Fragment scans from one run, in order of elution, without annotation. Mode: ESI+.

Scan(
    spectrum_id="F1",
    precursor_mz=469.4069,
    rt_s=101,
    mz=[89.0611, 133.0863, 134.0898, 177.1118, 283.1751, 284.1784, 415.3577, 433.3669, 451.3754, 452.3668],
    intensity=[18, 27, 9, 14, 100, 100, 19, 25, 8, 65]
)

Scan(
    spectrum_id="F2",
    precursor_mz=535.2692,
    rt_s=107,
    mz=[59.0629, 255.1526, 255.1711, 339.2512, 475.2154, 476.2287, 477.2223, 517.3803, 518.2687, 535.2715],
    intensity=[12, 2, 1, 2, 1, 2, 1, 1, 3, 100]
)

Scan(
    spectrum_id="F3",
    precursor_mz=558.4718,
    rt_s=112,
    mz=[207.1737, 245.2252, 263.2365, 281.2477, 299.2587, 317.2686, 505.4267, 523.4363, 541.4447, 558.4677],
    intensity=[9, 12, 19, 100, 27, 69, 26, 60, 50, 71]
)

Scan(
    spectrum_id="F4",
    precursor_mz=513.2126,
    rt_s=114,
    mz=[457.1503, 513.2131],
    intensity=[100, 45]
)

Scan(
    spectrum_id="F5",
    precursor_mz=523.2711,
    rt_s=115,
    mz=[59.0630, 104.1075, 105.1116, 124.9993, 184.0734, 185.0761, 340.2922, 505.3471, 521.6936, 523.2653],
    intensity=[6, 22, 6, 5, 100, 28, 5, 64, 6, 21]
)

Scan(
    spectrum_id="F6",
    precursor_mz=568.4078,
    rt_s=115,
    mz=[184.0727, 492.3429, 510.3543, 568.4105],
    intensity=[15, 5, 100, 19]
)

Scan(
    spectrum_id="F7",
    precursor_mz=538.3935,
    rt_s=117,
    mz=[259.0117, 391.3568, 437.1783, 465.1753, 467.3856, 480.3415, 485.3980, 503.4091, 521.4178, 532.3355],
    intensity=[12, 4, 4, 10, 9, 100, 11, 33, 38, 11]
)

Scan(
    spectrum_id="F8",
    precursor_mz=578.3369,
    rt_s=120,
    mz=[88.1132, 119.0864, 184.0717, 279.1522, 398.2143, 520.3419, 533.2802, 548.3188, 560.4780, 578.3348],
    intensity=[10, 4, 4, 5, 5, 20, 17, 3, 4, 100]
)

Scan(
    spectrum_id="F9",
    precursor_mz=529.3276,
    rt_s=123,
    mz=[104.1083, 177.1124, 328.1980, 329.2058, 330.2042, 445.2073, 492.3404, 499.7943, 512.4306, 529.3276],
    intensity=[6, 3, 4, 6, 5, 3, 9, 6, 4, 100]
)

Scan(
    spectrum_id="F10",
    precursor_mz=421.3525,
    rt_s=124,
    mz=[89.0645, 198.9607, 239.1462, 256.9963, 300.9902, 319.1862, 326.0318, 386.3073, 403.3546, 421.3483],
    intensity=[17, 13, 74, 16, 14, 14, 14, 23, 50, 100]
)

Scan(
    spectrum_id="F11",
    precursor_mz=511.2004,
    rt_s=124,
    mz=[104.1076, 105.1108, 124.9999, 184.0733, 185.0763, 328.2932, 455.1378, 492.3450, 493.3487, 511.1977],
    intensity=[23, 6, 5, 100, 28, 6, 9, 5, 52, 23]
)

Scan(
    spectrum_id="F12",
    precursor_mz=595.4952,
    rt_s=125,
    mz=[317.1087, 405.3716, 435.3488, 449.3666, 459.3958, 535.3118, 559.4719, 560.4765, 577.4794, 595.4863],
    intensity=[11, 16, 12, 9, 8, 10, 54, 53, 100, 95]
)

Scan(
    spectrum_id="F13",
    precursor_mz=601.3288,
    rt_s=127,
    mz=[71.0613, 219.1719, 516.3721, 519.2966, 519.3077, 531.2877, 532.2755, 533.2730, 533.2952, 601.3250],
    intensity=[17, 1, 1, 1, 1, 1, 1, 1, 1, 100]
)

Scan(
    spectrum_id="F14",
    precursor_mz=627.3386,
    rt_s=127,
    mz=[59.0626, 97.0758, 139.1188, 295.2222, 554.2960, 567.2947, 574.4434, 592.4620, 610.5081, 627.3402],
    intensity=[4, 29, 2, 2, 2, 4, 2, 4, 2, 100]
)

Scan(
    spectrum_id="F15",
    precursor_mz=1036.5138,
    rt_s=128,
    mz=[397.2008, 531.2728, 548.2990, 1036.5070],
    intensity=[6, 100, 56, 59]
)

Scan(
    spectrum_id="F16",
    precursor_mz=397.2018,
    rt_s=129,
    mz=[119.0859, 133.0632, 135.0791, 197.1276, 263.1277, 295.1887, 296.2018, 315.1514, 380.3293, 397.2009],
    intensity=[54, 6, 5, 2, 16, 5, 9, 3, 4, 100]
)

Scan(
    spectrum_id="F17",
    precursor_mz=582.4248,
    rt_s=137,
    mz=[184.0723, 506.3651, 524.3723, 547.4349, 565.4406],
    intensity=[26, 3, 100, 7, 6]
)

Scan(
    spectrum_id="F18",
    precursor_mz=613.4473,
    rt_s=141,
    mz=[279.2304, 280.2348, 335.1248, 392.3628, 406.3775, 436.3506, 542.4627, 560.4773, 578.4850, 596.4921],
    intensity=[7, 7, 5, 10, 8, 11, 4, 43, 100, 79]
)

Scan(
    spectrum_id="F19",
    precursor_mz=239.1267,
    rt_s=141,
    mz=[59.0527, 77.0371, 95.0887, 105.0337, 105.0729, 109.1039, 127.0526, 163.0751, 197.1269, 239.1285],
    intensity=[14, 13, 7, 27, 7, 7, 6, 100, 21, 47]
)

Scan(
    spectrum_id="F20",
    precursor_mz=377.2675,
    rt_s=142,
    mz=[59.0615, 149.0220, 217.0548, 256.9652, 261.0446, 295.1930, 301.1483, 336.1902, 342.2905, 377.2659],
    intensity=[1, 2, 3, 17, 4, 3, 1, 19, 2, 100]
)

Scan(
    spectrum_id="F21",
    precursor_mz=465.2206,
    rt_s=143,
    mz=[119.0897, 197.0731, 220.1233, 223.1468, 235.1467, 237.1676, 251.1388, 281.1071, 331.1444, 465.2185],
    intensity=[6, 6, 27, 10, 75, 19, 6, 10, 100, 37]
)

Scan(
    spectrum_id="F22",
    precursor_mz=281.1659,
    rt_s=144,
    mz=[121.0285, 122.0324, 149.0217, 150.0259, 151.0284, 205.0868, 206.0862, 207.0917, 281.1631],
    intensity=[4, 4, 53, 83, 100, 3, 8, 20, 26]
)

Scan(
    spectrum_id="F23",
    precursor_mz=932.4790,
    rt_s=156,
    mz=[581.2419, 637.3069, 654.3337, 932.4885],
    intensity=[11, 100, 58, 17]
)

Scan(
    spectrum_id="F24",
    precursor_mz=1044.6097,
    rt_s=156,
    mz=[391.2851, 408.3693, 581.2431, 637.3073, 654.3333, 1044.6147],
    intensity=[8, 4, 8, 100, 52, 36]
)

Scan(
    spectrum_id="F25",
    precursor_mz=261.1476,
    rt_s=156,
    mz=[98.9737, 99.9805, 140.0040, 141.0000, 158.9969, 159.0313, 159.9997, 160.0376, 201.0621, 244.1175],
    intensity=[100, 37, 51, 27, 14, 33, 50, 36, 16, 23]
)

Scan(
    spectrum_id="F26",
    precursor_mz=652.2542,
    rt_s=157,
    mz=[184.0745, 579.2219, 579.2778, 581.2463, 615.7316, 616.5093, 635.2903],
    intensity=[5, 10, 4, 6, 3, 9, 100]
)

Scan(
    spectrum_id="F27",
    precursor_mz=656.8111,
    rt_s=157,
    mz=[527.1859, 581.2429, 582.2463, 583.2482, 637.3050, 638.3104, 639.3123, 640.3177, 654.3309, 656.8052],
    intensity=[8, 16, 9, 39, 54, 4, 100, 10, 8, 22]
)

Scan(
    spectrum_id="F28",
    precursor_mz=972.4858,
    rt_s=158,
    mz=[581.2402, 637.3057, 638.3111, 654.3321, 972.4808],
    intensity=[13, 100, 9, 43, 34]
)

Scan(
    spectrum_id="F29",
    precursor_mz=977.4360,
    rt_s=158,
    mz=[659.2861, 660.2929, 977.4379],
    intensity=[83, 4, 100]
)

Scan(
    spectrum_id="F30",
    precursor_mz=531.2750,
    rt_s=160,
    mz=[119.0855, 133.0642, 235.1479, 243.1012, 263.1266, 307.1161, 397.2014, 411.1802, 531.2744],
    intensity=[47, 10, 3, 2, 9, 5, 12, 9, 100]
)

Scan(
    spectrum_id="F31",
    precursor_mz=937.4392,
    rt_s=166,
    mz=[301.1402, 553.2521, 659.2862, 937.4404],
    intensity=[28, 2, 72, 100]
)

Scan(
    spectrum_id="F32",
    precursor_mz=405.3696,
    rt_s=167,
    mz=[59.0625, 102.1250, 105.0710, 128.9490, 149.0298, 295.1901, 387.2906, 388.1681, 388.2203, 405.3669],
    intensity=[10, 1, 2, 1, 2, 1, 1, 1, 2, 100]
)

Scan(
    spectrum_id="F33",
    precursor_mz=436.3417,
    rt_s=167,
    mz=[71.0867, 113.1335, 149.0233, 167.0327, 261.1475, 279.1592, 377.1254, 391.2848, 419.2559, 436.3439],
    intensity=[3, 3, 41, 8, 4, 8, 2, 52, 16, 100]
)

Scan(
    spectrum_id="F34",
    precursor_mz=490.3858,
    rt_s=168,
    mz=[55.0593, 83.0857, 100.1116, 301.1427, 310.2161, 370.2406, 391.2847, 430.2288, 473.3698, 490.3880],
    intensity=[2, 2, 43, 2, 2, 2, 6, 3, 6, 100]
)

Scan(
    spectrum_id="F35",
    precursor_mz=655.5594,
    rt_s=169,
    mz=[59.0623, 526.1835, 581.2407, 582.2446, 638.3085, 655.5623],
    intensity=[8, 6, 5, 32, 100, 81]
)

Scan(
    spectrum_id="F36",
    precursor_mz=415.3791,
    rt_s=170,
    mz=[107.0951, 119.0856, 245.2284, 281.2481, 295.1958, 299.2647, 303.1525, 348.2973, 397.3176, 397.3589],
    intensity=[10, 100, 13, 22, 11, 16, 15, 12, 9, 10]
)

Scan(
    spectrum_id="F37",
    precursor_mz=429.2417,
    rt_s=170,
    mz=[59.0625, 88.1107, 95.0893, 369.2610, 380.3228, 383.3290, 412.2998, 412.3457, 429.2400],
    intensity=[6, 2, 1, 3, 2, 4, 2, 2, 100]
)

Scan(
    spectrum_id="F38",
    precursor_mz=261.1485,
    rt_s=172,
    mz=[98.9748, 99.9816, 139.9990, 159.1139, 160.0303, 180.9805, 201.0279, 201.0615],
    intensity=[100, 7, 16, 22, 6, 6, 16, 10]
)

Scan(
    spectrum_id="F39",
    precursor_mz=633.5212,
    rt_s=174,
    mz=[59.0638, 102.1287, 103.0871, 353.1923, 355.2090, 491.2002, 551.3260, 615.4562, 631.3420, 633.5162],
    intensity=[9, 2, 3, 1, 1, 2, 1, 1, 1, 100]
)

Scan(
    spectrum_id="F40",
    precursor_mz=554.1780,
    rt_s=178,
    mz=[207.0329, 223.0624, 266.9989, 281.0500, 297.0827, 355.0696, 371.0988, 519.1415, 537.1494, 554.1761],
    intensity=[7, 22, 14, 18, 5, 63, 100, 7, 11, 28]
)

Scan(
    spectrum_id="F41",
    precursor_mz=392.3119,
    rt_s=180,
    mz=[71.0860, 149.0232, 150.0264, 167.0343, 168.0371, 279.1603, 280.1632],
    intensity=[3, 100, 48, 13, 7, 5, 9]
)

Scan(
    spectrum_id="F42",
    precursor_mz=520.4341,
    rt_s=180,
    mz=[184.0741, 223.1667, 279.2326, 467.3916, 467.4125, 485.4056, 502.3257, 503.2592, 503.3235, 503.4114],
    intensity=[17, 7, 15, 38, 6, 28, 8, 6, 32, 100]
)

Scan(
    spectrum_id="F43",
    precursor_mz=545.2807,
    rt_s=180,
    mz=[183.0417, 229.0022, 379.1084, 435.1686, 545.2775],
    intensity=[12, 28, 12, 100, 45]
)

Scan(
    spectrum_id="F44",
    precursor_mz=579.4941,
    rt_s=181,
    mz=[301.1407, 543.4734, 561.4887, 579.4930],
    intensity=[100, 5, 9, 50]
)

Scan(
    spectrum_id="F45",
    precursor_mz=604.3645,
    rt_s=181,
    mz=[74.0979, 184.0730, 323.2795, 324.2800, 435.1744, 436.1664, 531.2483, 546.2646, 587.3318, 587.4476],
    intensity=[22, 25, 35, 31, 16, 46, 19, 16, 100, 44]
)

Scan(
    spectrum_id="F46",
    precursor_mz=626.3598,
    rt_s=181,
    mz=[88.1105, 165.0909, 167.0698, 167.0838, 431.3796, 432.3779, 432.3952, 433.3698, 573.4178, 609.4019],
    intensity=[6, 9, 11, 7, 10, 6, 14, 100, 7, 78]
)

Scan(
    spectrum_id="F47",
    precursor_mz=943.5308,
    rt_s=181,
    mz=[413.2661, 553.2575, 943.5368],
    intensity=[31, 100, 54]
)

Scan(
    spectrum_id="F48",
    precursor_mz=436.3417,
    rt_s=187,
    mz=[149.0227, 167.0324, 261.1541, 279.1601, 377.1235, 383.3320, 391.2836, 401.3433, 419.3534, 436.3364],
    intensity=[32, 5, 3, 7, 3, 2, 42, 6, 7, 100]
)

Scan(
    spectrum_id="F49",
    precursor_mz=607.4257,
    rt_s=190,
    mz=[165.0903, 301.1404, 323.2249, 329.2419, 431.3882, 547.2579, 572.4632, 589.4570, 589.4982, 590.4845],
    intensity=[20, 100, 72, 63, 44, 5, 5, 4, 4, 5]
)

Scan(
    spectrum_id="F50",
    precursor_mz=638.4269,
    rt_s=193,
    mz=[59.0626, 496.3346, 567.4478, 582.2468, 603.5039, 621.3055, 621.3345, 638.4240],
    intensity=[12, 1, 1, 4, 2, 2, 1, 100]
)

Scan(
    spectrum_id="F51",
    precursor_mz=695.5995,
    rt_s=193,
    mz=[351.3078, 580.5374, 635.4487, 695.5995],
    intensity=[100, 11, 7, 42]
)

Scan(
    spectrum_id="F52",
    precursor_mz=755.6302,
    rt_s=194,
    mz=[59.0622, 329.2425, 367.2890, 411.2445, 411.2945, 591.4136, 695.4095, 695.4304, 695.4952, 755.6281],
    intensity=[5, 3, 1, 12, 1, 1, 1, 1, 3, 100]
)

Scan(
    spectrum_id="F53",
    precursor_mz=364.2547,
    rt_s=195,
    mz=[253.2514, 255.2579, 273.2691, 323.2253, 327.2908, 328.2856, 329.2972, 346.3094, 347.3045, 364.2532],
    intensity=[8, 17, 6, 52, 10, 6, 100, 7, 64, 5]
)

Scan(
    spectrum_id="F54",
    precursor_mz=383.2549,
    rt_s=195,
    mz=[301.1443, 323.2247, 324.2308, 341.2375, 383.2523],
    intensity=[20, 100, 3, 5, 44]
)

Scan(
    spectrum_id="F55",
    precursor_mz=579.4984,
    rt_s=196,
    mz=[301.1410, 561.4836, 579.4985],
    intensity=[100, 13, 30]
)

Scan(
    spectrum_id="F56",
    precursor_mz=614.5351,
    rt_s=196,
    mz=[245.2293, 263.2383, 279.2369, 281.2468, 299.2567, 317.2673, 561.4877, 579.4957, 597.5076, 614.5275],
    intensity=[10, 24, 5, 89, 28, 90, 36, 100, 79, 56]
)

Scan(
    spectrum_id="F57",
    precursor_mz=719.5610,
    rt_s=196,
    mz=[329.2426, 413.2632, 675.4861],
    intensity=[18, 100, 15]
)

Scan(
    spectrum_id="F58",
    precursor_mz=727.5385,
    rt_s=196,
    mz=[309.2103, 323.2236, 383.2420, 443.2686, 607.5021, 667.5180, 727.5450],
    intensity=[6, 7, 5, 11, 11, 100, 13]
)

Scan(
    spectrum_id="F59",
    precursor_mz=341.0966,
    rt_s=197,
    mz=[59.0621, 91.0535, 152.0620, 165.0668, 167.0853, 215.0235, 229.0384, 247.0469, 281.2458, 323.2259],
    intensity=[6, 4, 16, 10, 4, 5, 9, 5, 15, 100]
)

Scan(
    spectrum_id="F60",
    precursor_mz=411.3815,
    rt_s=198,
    mz=[88.1128, 149.0228, 151.0286, 281.2493, 301.1516, 329.2414, 351.3099, 361.3188, 393.3659, 394.2958],
    intensity=[7, 8, 16, 21, 7, 100, 57, 8, 12, 9]
)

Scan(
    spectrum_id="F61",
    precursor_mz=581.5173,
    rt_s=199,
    mz=[59.0625, 301.1419, 302.1435, 303.1453, 525.3604, 525.3872, 527.4764, 545.4937, 546.5021, 563.4899],
    intensity=[15, 73, 100, 70, 32, 15, 15, 54, 23, 31]
)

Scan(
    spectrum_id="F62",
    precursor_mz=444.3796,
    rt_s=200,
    mz=[59.0624, 324.2270, 345.3418, 363.3679, 381.3731, 391.3605, 409.3700, 427.3580, 427.3742, 444.3800],
    intensity=[27, 10, 4, 4, 10, 3, 12, 5, 4, 100]
)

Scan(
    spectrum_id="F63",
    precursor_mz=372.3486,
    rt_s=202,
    mz=[59.0675, 88.1147, 98.1004, 116.1069, 297.2785, 323.2868, 355.1133, 355.3044, 355.3424, 372.3440],
    intensity=[4, 4, 3, 6, 10, 6, 46, 5, 5, 100]
)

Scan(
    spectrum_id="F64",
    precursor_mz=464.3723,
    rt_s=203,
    mz=[74.0979, 207.0324, 223.0634, 341.0189, 429.0856, 446.3757, 447.0867, 447.1066, 447.3401, 464.3728],
    intensity=[45, 6, 13, 7, 16, 5, 5, 9, 6, 100]
)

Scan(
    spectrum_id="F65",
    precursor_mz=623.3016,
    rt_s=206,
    mz=[59.0628, 233.0852, 233.0938, 563.2078, 563.3641, 563.4034, 621.3057, 623.2993],
    intensity=[8, 1, 1, 2, 1, 1, 1, 100]
)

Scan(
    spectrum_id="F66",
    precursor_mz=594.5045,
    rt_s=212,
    mz=[279.2315, 405.3733, 435.3487, 477.3913, 513.4673, 523.4517, 541.4601, 559.4720, 577.4828],
    intensity=[13, 8, 3, 4, 3, 11, 21, 97, 100]
)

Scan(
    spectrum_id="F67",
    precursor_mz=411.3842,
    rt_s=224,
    mz=[88.1131, 150.0297, 151.0273, 152.0277, 351.2945, 355.2232, 375.3735, 393.3708, 394.3124, 411.3823],
    intensity=[48, 25, 36, 24, 26, 24, 24, 100, 55, 83]
)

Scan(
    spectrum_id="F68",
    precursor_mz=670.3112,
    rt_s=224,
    mz=[541.1590, 597.2215, 653.2780, 653.3632, 670.3085],
    intensity=[6, 19, 100, 8, 24]
)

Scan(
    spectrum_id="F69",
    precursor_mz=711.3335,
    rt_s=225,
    mz=[59.0628, 266.9774, 413.2739, 433.3547, 583.1045, 609.1496, 651.3491, 651.3726, 694.4796, 711.3360],
    intensity=[5, 7, 4, 5, 3, 5, 4, 8, 2, 100]
)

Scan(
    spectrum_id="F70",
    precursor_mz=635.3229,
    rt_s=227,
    mz=[59.0620, 219.1744, 271.2040, 335.1827, 355.2151, 467.1342, 523.2001, 579.2669, 618.4417, 635.3257],
    intensity=[2, 2, 2, 1, 2, 2, 10, 14, 2, 100]
)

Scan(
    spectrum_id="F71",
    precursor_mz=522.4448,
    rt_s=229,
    mz=[132.1386, 184.0735, 311.2912, 469.4017, 487.3256, 487.3814, 487.4114, 504.3408, 504.4164, 505.4233],
    intensity=[99, 35, 25, 46, 9, 8, 45, 19, 8, 100]
)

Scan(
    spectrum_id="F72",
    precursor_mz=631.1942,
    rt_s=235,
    mz=[355.0715, 356.0720, 357.0678, 358.0698, 371.1025, 372.1027, 373.0986, 374.0992, 448.1183, 631.1970],
    intensity=[15, 24, 28, 31, 15, 32, 35, 37, 16, 100]
)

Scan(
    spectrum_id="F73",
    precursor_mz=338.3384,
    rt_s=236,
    mz=[59.0624, 60.0651, 60.0824, 149.0226, 256.2634, 280.0987, 303.3041, 321.2010, 321.3104, 338.3414],
    intensity=[38, 7, 8, 3, 5, 2, 7, 5, 10, 100]
)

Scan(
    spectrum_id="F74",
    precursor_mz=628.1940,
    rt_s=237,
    mz=[223.0625, 266.9974, 281.0509, 297.0804, 341.0189, 355.0690, 371.1004, 429.0881, 445.1195, 628.1920],
    intensity=[21, 14, 15, 8, 13, 82, 100, 13, 27, 94]
)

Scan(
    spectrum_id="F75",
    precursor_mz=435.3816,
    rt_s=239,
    mz=[88.1119, 312.3024, 374.9329, 374.9886, 377.1269, 389.3877, 399.3624, 417.3759, 418.3470, 435.3833],
    intensity=[7, 4, 3, 3, 3, 3, 5, 61, 4, 100]
)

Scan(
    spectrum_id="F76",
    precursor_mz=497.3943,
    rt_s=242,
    mz=[59.0629, 184.0702, 377.1184, 415.2647, 415.2889, 453.2521, 462.4030, 479.4007, 480.4303, 497.3958],
    intensity=[20, 11, 10, 15, 17, 16, 14, 11, 14, 100]
)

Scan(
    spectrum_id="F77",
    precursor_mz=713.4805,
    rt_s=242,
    mz=[163.1097, 219.1734, 435.3610, 472.2076, 528.2652, 530.4616, 584.3541, 653.3965, 696.5052, 711.2002],
    intensity=[15, 79, 8, 64, 100, 23, 9, 12, 10, 7]
)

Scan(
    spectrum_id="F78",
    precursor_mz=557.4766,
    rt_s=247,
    mz=[279.0941, 419.4141, 419.4356, 437.4366, 465.4343, 476.4474, 521.4451, 539.4505, 539.4794, 540.4430],
    intensity=[12, 24, 15, 100, 43, 8, 10, 16, 18, 10]
)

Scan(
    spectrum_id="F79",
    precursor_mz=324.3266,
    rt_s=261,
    mz=[86.0979, 149.0229, 205.0852, 262.9819, 279.0940, 279.1595, 306.1101, 307.1725, 307.2359, 324.3260],
    intensity=[1, 18, 8, 1, 1, 13, 1, 1, 1, 100]
)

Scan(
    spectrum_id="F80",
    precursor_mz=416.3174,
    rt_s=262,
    mz=[129.0539, 135.0787, 191.1415, 193.1211, 249.1812, 287.1640, 343.2258, 399.3181, 399.3440, 416.3162],
    intensity=[11, 37, 29, 17, 13, 29, 38, 10, 48, 100]
)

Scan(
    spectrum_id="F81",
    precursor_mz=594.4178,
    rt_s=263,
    mz=[119.0842, 279.2318, 405.3708, 523.4360, 531.4720, 541.4611, 559.4675, 559.5035, 577.3817, 577.4831],
    intensity=[28, 23, 11, 10, 11, 34, 61, 9, 100, 77]
)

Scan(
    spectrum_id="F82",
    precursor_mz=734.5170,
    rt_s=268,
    mz=[184.0718, 401.2348, 413.2721, 419.2371, 616.1626, 616.1880, 699.4845, 699.5140, 717.4964, 734.5250],
    intensity=[4, 3, 3, 4, 4, 5, 11, 4, 34, 100]
)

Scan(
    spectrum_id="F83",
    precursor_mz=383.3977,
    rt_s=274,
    mz=[81.0713, 247.2356, 301.1413, 365.3120],
    intensity=[4, 4, 100, 6]
)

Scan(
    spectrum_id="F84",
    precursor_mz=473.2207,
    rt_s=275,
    mz=[147.0210, 147.1174, 165.0313, 210.9926, 229.0029, 305.0346, 361.0981, 417.1606, 473.2238],
    intensity=[15, 4, 7, 4, 6, 7, 17, 100, 47]
)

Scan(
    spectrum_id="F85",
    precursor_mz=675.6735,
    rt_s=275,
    mz=[184.0722, 185.0762, 186.0792, 285.1649, 303.3019, 321.3115, 338.3438, 397.2900, 657.5178, 675.6800],
    intensity=[90, 31, 12, 4, 4, 9, 100, 5, 5, 43]
)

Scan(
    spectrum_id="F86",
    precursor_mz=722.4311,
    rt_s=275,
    mz=[101.1088, 102.1282, 184.0706, 549.0240, 621.3062, 705.4596, 705.5013, 720.0689, 720.1013, 722.4308],
    intensity=[2, 13, 1, 1, 5, 3, 3, 1, 2, 100]
)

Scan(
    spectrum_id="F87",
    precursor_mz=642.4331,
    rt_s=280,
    mz=[385.2992, 487.3432, 505.3536, 512.1907, 513.1959, 569.2573, 624.3204, 625.3217, 625.4108, 642.4404],
    intensity=[8, 5, 13, 8, 9, 11, 5, 100, 23, 21]
)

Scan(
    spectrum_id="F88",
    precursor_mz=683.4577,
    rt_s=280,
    mz=[510.1888, 511.1887, 566.2510, 567.2535, 621.3135, 622.3138, 623.3187, 683.4606],
    intensity=[8, 13, 5, 14, 5, 19, 100, 4]
)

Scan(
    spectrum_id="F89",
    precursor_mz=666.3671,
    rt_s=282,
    mz=[509.1843, 565.2479, 621.3107, 666.3685],
    intensity=[11, 9, 94, 100]
)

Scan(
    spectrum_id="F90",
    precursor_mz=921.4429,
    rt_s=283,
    mz=[301.1409, 643.2936, 921.4451],
    intensity=[17, 100, 70]
)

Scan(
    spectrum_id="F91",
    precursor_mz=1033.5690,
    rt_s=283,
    mz=[413.2662, 643.2914, 1033.5717],
    intensity=[36, 70, 100]
)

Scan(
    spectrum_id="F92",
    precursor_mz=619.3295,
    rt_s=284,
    mz=[339.2393, 339.2523, 509.1953, 619.3258],
    intensity=[54, 17, 77, 100]
)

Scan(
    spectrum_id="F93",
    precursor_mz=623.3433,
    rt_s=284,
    mz=[223.0516, 280.1187, 336.1815, 337.1821, 454.1266, 455.1287, 510.1888, 511.1920, 566.2516, 567.2551],
    intensity=[14, 13, 16, 11, 21, 24, 56, 100, 26, 89]
)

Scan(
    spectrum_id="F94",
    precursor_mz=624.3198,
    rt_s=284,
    mz=[224.0548, 280.1170, 455.1302, 456.1306, 510.1867, 511.1927, 512.1934, 567.2539, 568.2556, 624.3204],
    intensity=[2, 2, 4, 3, 3, 13, 18, 5, 17, 100]
)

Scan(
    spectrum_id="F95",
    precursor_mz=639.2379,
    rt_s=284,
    mz=[272.2101, 335.1783, 336.1815, 454.1275, 509.1856, 510.1889, 565.2484, 566.2509, 621.3111, 622.3142],
    intensity=[11, 9, 11, 10, 20, 24, 14, 35, 18, 100]
)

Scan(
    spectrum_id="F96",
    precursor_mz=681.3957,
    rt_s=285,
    mz=[223.0523, 271.2062, 279.1150, 335.1780, 453.1234, 509.1853, 565.2477, 621.3096, 622.3181],
    intensity=[5, 7, 8, 11, 12, 29, 34, 100, 5]
)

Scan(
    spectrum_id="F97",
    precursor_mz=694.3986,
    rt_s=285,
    mz=[74.0977, 509.1846, 565.2542, 579.5348, 621.3058, 622.3189, 692.1979, 694.3992],
    intensity=[12, 1, 1, 11, 5, 1, 1, 100]
)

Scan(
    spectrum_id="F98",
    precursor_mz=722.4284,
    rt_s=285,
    mz=[102.1280, 509.1852, 565.2478, 621.3109, 722.4244],
    intensity=[24, 8, 6, 100, 79]
)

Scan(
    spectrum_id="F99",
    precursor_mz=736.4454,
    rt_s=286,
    mz=[116.1439, 263.2411, 403.2516, 421.2474, 622.3159, 623.3204, 683.4780, 701.4995, 719.5059, 736.4398],
    intensity=[39, 6, 6, 6, 6, 16, 7, 13, 54, 100]
)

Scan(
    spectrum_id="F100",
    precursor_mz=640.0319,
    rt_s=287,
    mz=[336.1808, 454.1261, 455.1299, 509.1860, 510.1892, 511.1923, 566.2514, 567.2551, 622.3141, 623.3173],
    intensity=[3, 5, 4, 5, 18, 17, 12, 17, 41, 100]
)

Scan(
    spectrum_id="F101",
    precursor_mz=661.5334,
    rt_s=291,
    mz=[184.0723, 301.1397, 601.4476, 661.5264],
    intensity=[28, 1, 2, 100]
)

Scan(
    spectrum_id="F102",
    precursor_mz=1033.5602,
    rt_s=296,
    mz=[413.2658, 643.2894, 1033.5706],
    intensity=[54, 42, 100]
)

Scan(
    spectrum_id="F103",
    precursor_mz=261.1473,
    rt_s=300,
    mz=[98.9747, 99.9806, 139.9993, 141.0028, 159.0332, 160.0014, 160.0101, 160.0308, 201.0633, 201.0883],
    intensity=[100, 33, 16, 41, 12, 17, 12, 44, 23, 19]
)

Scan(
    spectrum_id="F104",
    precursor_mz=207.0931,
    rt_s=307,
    mz=[55.0214, 59.0522, 151.0239, 165.9558],
    intensity=[29, 10, 95, 100]
)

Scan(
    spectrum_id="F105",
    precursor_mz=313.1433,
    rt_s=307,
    mz=[91.0548, 109.1024, 149.0231, 205.0858, 212.1337, 239.0736, 313.1460],
    intensity=[65, 3, 100, 25, 3, 4, 53]
)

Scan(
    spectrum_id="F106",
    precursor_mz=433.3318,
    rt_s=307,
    mz=[57.0735, 71.0866, 85.1021, 127.1464, 141.1635, 149.0233, 275.1615, 289.1783, 416.2010, 433.3302],
    intensity=[4, 11, 9, 7, 8, 29, 9, 10, 2, 100]
)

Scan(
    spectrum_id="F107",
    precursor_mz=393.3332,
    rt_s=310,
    mz=[122.0275, 149.0229, 150.0268, 151.0275, 167.0320, 168.0352, 169.0381, 280.1617, 281.1617, 393.3285],
    intensity=[5, 100, 93, 68, 12, 11, 10, 14, 13, 85]
)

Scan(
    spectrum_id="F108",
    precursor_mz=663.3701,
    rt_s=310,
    mz=[59.0631, 385.1521, 495.2480, 542.9352, 586.3130, 607.3889, 663.3668],
    intensity=[11, 3, 1, 2, 4, 5, 100]
)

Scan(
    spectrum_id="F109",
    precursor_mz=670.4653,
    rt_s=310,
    mz=[119.0861, 385.2927, 481.4174, 501.3672, 519.3578, 519.3836, 639.3801, 653.3785, 653.4318, 653.4651],
    intensity=[14, 25, 7, 17, 13, 20, 9, 9, 50, 100]
)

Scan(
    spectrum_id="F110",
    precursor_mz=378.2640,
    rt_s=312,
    mz=[100.1120, 162.9449, 184.0754, 256.9730, 297.0111, 348.2448, 348.7381, 357.2452, 357.7533, 361.3127],
    intensity=[100, 13, 6, 8, 11, 10, 6, 18, 47, 9]
)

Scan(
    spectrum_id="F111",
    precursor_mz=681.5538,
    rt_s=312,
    mz=[453.1135, 474.4702, 492.4696, 498.4837, 509.1855, 565.2448, 621.3068, 622.4788, 664.4549, 681.5458],
    intensity=[1, 1, 1, 10, 2, 3, 11, 21, 1, 100]
)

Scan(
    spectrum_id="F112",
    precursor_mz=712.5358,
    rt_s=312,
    mz=[239.2349, 281.2554, 439.2632, 519.4670, 519.4958, 630.4492, 677.4763, 677.5053, 695.5049, 712.5303],
    intensity=[3, 5, 4, 6, 2, 4, 8, 9, 48, 100]
)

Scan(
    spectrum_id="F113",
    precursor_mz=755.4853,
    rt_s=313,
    mz=[514.4589, 638.4542, 696.4863, 697.5233, 755.4818],
    intensity=[8, 15, 1, 45, 100]
)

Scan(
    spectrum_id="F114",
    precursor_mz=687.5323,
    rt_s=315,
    mz=[149.0230, 167.0356, 184.0724, 279.1589, 280.1616, 391.2831, 392.2878, 585.1849, 646.2928, 676.5555],
    intensity=[37, 11, 96, 31, 24, 61, 100, 44, 8, 15]
)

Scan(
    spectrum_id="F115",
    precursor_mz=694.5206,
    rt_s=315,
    mz=[579.5342, 694.5252],
    intensity=[100, 63]
)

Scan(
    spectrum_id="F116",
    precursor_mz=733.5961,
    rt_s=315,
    mz=[184.0725, 301.1415, 455.3076, 455.3353, 675.5437, 715.5677],
    intensity=[45, 4, 8, 3, 100, 4]
)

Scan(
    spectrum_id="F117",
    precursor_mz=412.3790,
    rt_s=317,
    mz=[59.0629, 81.0674, 101.0578, 156.1332, 156.1434, 297.2768, 377.3408, 395.3525, 395.3864, 412.3764],
    intensity=[2, 1, 1, 3, 7, 17, 2, 1, 21, 100]
)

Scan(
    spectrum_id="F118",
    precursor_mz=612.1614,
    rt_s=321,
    mz=[207.0332, 223.0619, 281.0519, 297.0841, 355.0697, 373.0851, 595.1209, 595.1401, 595.3179, 612.1603],
    intensity=[8, 17, 62, 38, 61, 6, 11, 11, 7, 100]
)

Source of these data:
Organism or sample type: Homo sapiens
Sample: treatment: subcutaneous leptin; material: serum; clinical group: fatty liver disease (NAFLD); time: 1 month; method: positive mode QTOF
Title: Metabolomics Workbench ST000677 - GNPS - Nonalcoholic steatohepatitis (NASH) changes with S.Q. Leptin administrations
Repository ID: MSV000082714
